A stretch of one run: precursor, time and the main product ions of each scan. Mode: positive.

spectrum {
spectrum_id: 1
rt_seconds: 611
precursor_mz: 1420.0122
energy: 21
Product m/z	Abundance
1402.9768	39.9
1136.1846	6.0
1018.4988	6.8
871.4489	7.1
853.4467	5.9
847.8467	6.5
845.4304	7.6
697.9407	6.0
609.8159	5.4
604.5386	10.4
603.5351	7.9
576.5067	100.0
575.5559	9.8
575.5035	95.7
547.4716	12.4
357.2756	5.4
296.9510	7.1
278.9404	12.7
265.2536	5.0
}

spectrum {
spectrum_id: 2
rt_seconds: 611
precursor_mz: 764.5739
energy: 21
Product m/z	Abundance
764.5738	39.5
102.1276	100.0
}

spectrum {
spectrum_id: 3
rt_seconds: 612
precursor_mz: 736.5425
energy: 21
Product m/z	Abundance
736.5421	100.0
663.4537	18.3
635.5952	2.5
607.3906	11.7
580.8895	2.3
551.3796	2.7
551.3286	11.0
495.2647	5.3
206.2374	2.4
112.9199	2.9
}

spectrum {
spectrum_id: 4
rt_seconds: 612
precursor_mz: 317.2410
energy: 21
Product m/z	Abundance
272.7079	15.0
140.0778	15.1
113.1467	16.3
102.1277	100.0
}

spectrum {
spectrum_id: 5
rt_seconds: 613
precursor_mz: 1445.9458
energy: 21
Product m/z	Abundance
1445.9412	100.0
1275.2690	1.4
988.6946	1.2
918.4841	1.2
899.4780	1.5
881.4622	1.9
872.4476	2.8
871.4468	19.9
854.4335	2.2
853.4340	15.1
843.4133	2.6
840.6266	1.2
830.6760	1.1
825.4056	2.1
717.4389	3.0
576.5048	2.0
575.5035	12.5
547.4658	1.3
454.8481	1.5
391.4322	1.2
296.9503	4.3
278.9405	9.2
207.0457	1.2
198.9733	1.7
}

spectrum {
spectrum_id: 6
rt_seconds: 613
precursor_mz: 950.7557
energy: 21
Product m/z	Abundance
950.7531	85.8
891.6648	5.6
470.8092	4.7
184.0733	100.0
}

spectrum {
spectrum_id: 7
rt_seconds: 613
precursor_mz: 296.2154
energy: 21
Product m/z	Abundance
296.2160	9.4
235.0993	8.3
208.1890	100.0
207.1857	22.4
133.1387	7.3
126.1107	17.8
125.1074	34.5
110.0188	8.2
93.8643	7.6
70.0696	8.4
}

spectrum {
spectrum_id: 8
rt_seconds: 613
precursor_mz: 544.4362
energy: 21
Product m/z	Abundance
247.9570	79.6
227.0834	100.0
215.9617	87.7
193.0585	86.8
155.8495	84.5
85.0894	80.7
73.0506	85.0
}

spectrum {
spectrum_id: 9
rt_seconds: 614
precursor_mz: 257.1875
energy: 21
Product m/z	Abundance
257.1876	100.0
234.8718	1.1
195.0127	3.1
84.0087	1.2
}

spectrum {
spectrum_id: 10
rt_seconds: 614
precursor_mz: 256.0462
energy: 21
Product m/z	Abundance
256.0461	100.0
194.0091	59.7
102.0914	6.7
88.0756	7.7
}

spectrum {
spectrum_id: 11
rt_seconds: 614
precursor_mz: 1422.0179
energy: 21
Product m/z	Abundance
1404.9944	94.0
1402.3038	36.5
1096.8514	32.4
913.0928	43.4
827.0662	36.0
577.5077	86.0
576.5057	100.0
575.5020	91.7
154.9807	31.2
}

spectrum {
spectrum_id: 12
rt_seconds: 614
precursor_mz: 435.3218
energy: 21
Product m/z	Abundance
435.3246	100.0
318.7210	24.9
304.9655	24.3
139.1034	25.0
92.0006	26.4
}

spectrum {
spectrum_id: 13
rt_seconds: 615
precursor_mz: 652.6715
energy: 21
Product m/z	Abundance
652.6702	57.0
565.5637	13.0
411.2029	7.6
288.3297	7.7
184.1398	7.4
160.9496	7.2
154.9298	7.9
88.1120	100.0
}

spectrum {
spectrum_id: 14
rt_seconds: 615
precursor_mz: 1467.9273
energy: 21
Product m/z	Abundance
1467.9252	100.0
1220.5272	1.3
1213.7029	3.2
1191.7125	1.2
1094.7852	1.2
1014.6335	1.3
903.4470	1.7
876.4213	2.6
875.4186	19.6
847.3859	3.1
773.4707	1.9
621.1969	1.5
600.9855	1.3
599.2094	1.5
571.1797	1.3
305.9683	1.0
278.7911	1.0
277.9901	1.1
236.7923	1.1
203.0851	5.9
168.8781	1.1
164.0952	1.2
}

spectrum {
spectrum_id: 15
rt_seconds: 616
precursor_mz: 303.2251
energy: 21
Product m/z	Abundance
205.9751	8.9
102.1277	100.0
82.9236	9.1
68.9477	8.5
}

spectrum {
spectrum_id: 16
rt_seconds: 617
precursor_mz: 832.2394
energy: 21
Product m/z	Abundance
832.2391	100.0
680.3471	5.5
415.0351	10.1
365.4460	5.2
359.0287	5.8
355.0702	51.9
299.0623	12.0
281.0515	6.9
239.0950	6.4
225.0435	5.3
221.0843	12.5
194.8147	5.0
184.0732	33.9
168.1745	8.7
158.9638	6.2
113.0853	5.6
}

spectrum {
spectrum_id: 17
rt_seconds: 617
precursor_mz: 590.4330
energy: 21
Product m/z	Abundance
590.4277	35.8
402.2949	16.5
118.0434	20.0
102.1277	100.0
}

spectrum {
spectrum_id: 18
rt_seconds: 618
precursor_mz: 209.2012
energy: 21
Product m/z	Abundance
209.2011	100.0
167.0339	0.8
149.0232	4.4
}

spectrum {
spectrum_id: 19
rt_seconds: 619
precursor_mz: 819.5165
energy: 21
Product m/z	Abundance
705.9368	73.5
374.9892	56.6
297.9273	59.3
218.9796	62.2
193.8275	56.2
156.1747	100.0
156.1386	63.3
110.0116	54.7
}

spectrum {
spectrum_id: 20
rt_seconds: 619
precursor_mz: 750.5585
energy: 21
Product m/z	Abundance
750.5582	63.8
663.4571	2.1
88.1120	100.0
}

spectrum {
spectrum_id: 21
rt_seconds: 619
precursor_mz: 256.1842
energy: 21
Product m/z	Abundance
256.1841	100.0
194.0094	4.6
125.1073	0.7
88.0758	0.7
}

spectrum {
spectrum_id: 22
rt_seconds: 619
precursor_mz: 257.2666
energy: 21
Product m/z	Abundance
257.2669	100.0
249.2536	0.7
196.0054	1.2
195.0127	2.5
170.2115	0.7
109.0648	0.7
99.0955	0.7
92.9730	0.8
}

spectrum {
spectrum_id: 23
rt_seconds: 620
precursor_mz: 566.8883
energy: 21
Product m/z	Abundance
430.9133	71.2
365.1854	26.8
328.3412	70.3
327.3368	72.3
311.3138	100.0
310.3303	47.1
310.3104	61.4
300.3088	80.9
299.3063	92.2
283.2822	35.8
282.2793	86.9
281.2950	61.0
276.1401	27.3
181.1786	32.4
158.9642	72.5
}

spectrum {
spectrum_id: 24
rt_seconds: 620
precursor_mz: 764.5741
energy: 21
Product m/z	Abundance
764.5738	39.4
102.1276	100.0
}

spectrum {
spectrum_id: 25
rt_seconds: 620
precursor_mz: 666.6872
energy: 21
Product m/z	Abundance
666.6854	20.4
648.6312	7.9
610.4012	7.9
593.5942	7.0
565.5687	21.1
554.3380	8.4
515.8504	5.9
498.2751	7.0
497.2739	6.8
286.8385	5.2
223.7571	6.1
153.1176	4.9
102.1276	100.0
83.9891	4.8
77.9414	4.9
}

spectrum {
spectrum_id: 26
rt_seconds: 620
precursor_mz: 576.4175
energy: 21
Product m/z	Abundance
576.4178	66.5
143.9587	24.2
103.9713	19.9
102.1276	97.6
88.1121	100.0
}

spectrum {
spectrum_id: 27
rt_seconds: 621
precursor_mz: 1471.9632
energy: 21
Product m/z	Abundance
1471.9554	92.2
898.4637	76.4
897.4590	68.8
879.4442	38.2
872.4442	37.8
871.4453	82.1
854.4382	39.4
853.4312	53.3
601.5159	34.4
575.5023	44.0
559.6501	33.3
545.4119	28.3
417.0523	31.5
369.8498	27.1
296.9503	86.3
278.9402	100.0
274.9690	36.2
188.0731	25.4
}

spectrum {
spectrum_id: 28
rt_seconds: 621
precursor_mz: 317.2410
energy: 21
Product m/z	Abundance
267.7224	12.4
124.6361	13.0
103.5581	10.0
102.1277	100.0
90.7632	11.6
}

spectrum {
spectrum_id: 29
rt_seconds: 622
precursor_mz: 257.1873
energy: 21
Product m/z	Abundance
257.1876	100.0
246.3005	1.2
203.0850	6.8
196.0056	2.2
195.0128	3.7
194.0095	1.2
192.2402	1.2
189.9202	1.1
95.0380	1.3
57.0700	1.1
}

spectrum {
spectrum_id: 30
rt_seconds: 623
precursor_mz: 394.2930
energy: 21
Product m/z	Abundance
209.1173	100.0
152.8545	51.6
152.1951	45.9
149.0234	48.2
84.9352	48.3
}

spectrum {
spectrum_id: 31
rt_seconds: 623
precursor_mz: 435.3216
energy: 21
Product m/z	Abundance
435.3260	100.0
199.0161	37.3
118.9775	34.2
99.9759	37.0
98.9844	38.4
97.8983	47.4
86.9107	36.0
}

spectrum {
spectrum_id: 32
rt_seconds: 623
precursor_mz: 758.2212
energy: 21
Product m/z	Abundance
758.2208	100.0
518.6045	3.1
503.1071	13.3
429.0887	16.9
415.0365	16.8
359.0282	13.5
355.0688	16.7
341.0181	10.9
299.0616	34.7
281.0515	13.0
239.0951	6.5
225.0431	3.7
221.0847	9.2
184.0734	33.9
149.0446	4.1
87.1017	3.0
}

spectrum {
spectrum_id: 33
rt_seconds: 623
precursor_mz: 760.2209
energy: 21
Product m/z	Abundance
760.2197	45.3
505.1041	2.7
361.0248	3.5
359.0281	3.9
301.0583	3.9
300.0616	2.4
299.0618	8.0
282.0501	2.0
221.0839	3.5
184.0732	100.0
169.8720	2.1
158.9642	2.5
149.0449	3.4
142.1416	2.7
}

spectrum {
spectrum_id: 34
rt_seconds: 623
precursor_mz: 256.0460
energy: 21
Product m/z	Abundance
256.0460	100.0
194.0092	56.7
125.1072	7.1
88.0757	7.9
}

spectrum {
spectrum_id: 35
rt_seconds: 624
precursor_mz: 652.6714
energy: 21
Product m/z	Abundance
652.6696	24.6
593.5923	6.7
565.5646	16.3
503.1900	7.2
315.7097	7.3
202.2327	6.7
114.8593	6.0
88.1121	100.0
}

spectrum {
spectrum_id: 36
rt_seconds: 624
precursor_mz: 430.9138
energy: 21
Product m/z	Abundance
430.9167	16.4
249.9992	3.5
227.8623	3.5
208.9785	3.5
158.9639	100.0
127.8804	4.0
116.9935	3.6
98.9842	6.4
72.9353	3.9
64.9775	10.4
62.9352	4.3
60.0809	12.8
58.9363	3.2
}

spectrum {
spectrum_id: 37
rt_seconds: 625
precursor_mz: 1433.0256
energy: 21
Product m/z	Abundance
912.6857	35.4
864.6458	38.1
590.5242	100.0
589.5189	62.7
576.5064	70.9
575.5017	47.5
208.0684	31.2
167.9063	31.0
160.9713	33.6
}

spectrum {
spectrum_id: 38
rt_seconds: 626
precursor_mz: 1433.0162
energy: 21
Product m/z	Abundance
1415.9928	49.1
1395.1406	26.4
1148.0947	31.9
608.3735	28.2
603.5367	42.2
601.0142	27.6
589.5176	95.4
575.5043	100.0
561.4871	29.5
441.7861	26.4
359.3441	28.0
231.1045	28.3
}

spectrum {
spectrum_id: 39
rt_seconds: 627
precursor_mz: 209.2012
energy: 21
Product m/z	Abundance
209.2011	100.0
167.0338	0.6
149.0234	4.2
}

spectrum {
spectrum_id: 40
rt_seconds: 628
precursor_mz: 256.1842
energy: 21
Product m/z	Abundance
256.1840	100.0
194.0092	5.7
}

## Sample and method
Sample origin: Homo sapiens; human cytomegalovirus
Instrument: Thermo Orbitrap Exploris 240
Material: cultured primary fibroblast cells
Method: positive mode, reversed phase C18
Time: 72 hours post infection
Treatment: HCMV infection with vehicle (water)
Strain: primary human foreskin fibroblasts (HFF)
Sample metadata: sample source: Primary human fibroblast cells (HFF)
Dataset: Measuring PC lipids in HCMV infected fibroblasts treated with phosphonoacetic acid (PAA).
